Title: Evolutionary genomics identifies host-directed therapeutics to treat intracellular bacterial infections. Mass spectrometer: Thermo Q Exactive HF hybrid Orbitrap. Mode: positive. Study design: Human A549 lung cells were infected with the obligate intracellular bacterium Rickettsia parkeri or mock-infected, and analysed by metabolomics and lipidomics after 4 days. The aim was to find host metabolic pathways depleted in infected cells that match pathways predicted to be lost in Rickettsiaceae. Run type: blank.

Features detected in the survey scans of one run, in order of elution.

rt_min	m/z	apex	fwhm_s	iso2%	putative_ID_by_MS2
8.94	397.1834	5.1e5	30	-
9.03	814.4462	5.8e5	5	12
9.43	761.7511	8.4e5	6	19
9.43	775.7666	8.2e5	6	-
9.43	369.3515	1.2e6	5	5
9.43	732.6993	9.6e5	6	13
9.45	691.6729	1.6e6	6	14
9.45	696.6280	1.5e6	6	13
9.63	723.6625	1.4e6	11	14
9.63	728.6179	1.0e6	6	13
9.66	691.6728	9.8e5	6	12
10.40	353.1570	8.3e5	54	-
10.48	843.8134	2.4e6	5	18
10.48	902.7415	5.0e5	6	-
10.49	835.7566	1.2e7	6	-
10.49	870.8246	3.0e6	6	-
10.49	851.7308	1.4e6	6	-
10.49	916.9025	1.1e6	5	-
10.49	424.3632	1.0e6	299	-	C22H50NO6+
10.49	898.8707	9.6e5	5	-
10.49	438.3790	8.6e5	400	-	C23H52NO6+
10.49	837.7630	7.7e5	6	-
10.49	1021.8749	7.4e5	6	-
10.50	570.5465	2.0e6	6	-
10.50	933.8448	1.3e6	5	21
10.50	920.7340	6.9e5	6	-
10.50	871.8387	2.6e6	6	16
10.50	523.4717	8.1e5	5	-
10.51	829.7982	9.0e7	5	17
10.51	834.7531	2.3e7	6	-
10.51	913.8918	1.9e7	5	21
10.51	899.8763	1.4e7	5	22
10.51	857.8296	6.1e6	6	21
10.51	885.8608	3.9e6	6	20
10.51	833.7466	1.4e6	6	-
10.51	1022.8770	4.8e5	6	-
10.52	828.7921	6.2e6	5	-
10.52	836.7601	3.8e6	6	-
10.52	850.7275	2.4e6	6	-
10.52	912.8856	1.2e6	5	-
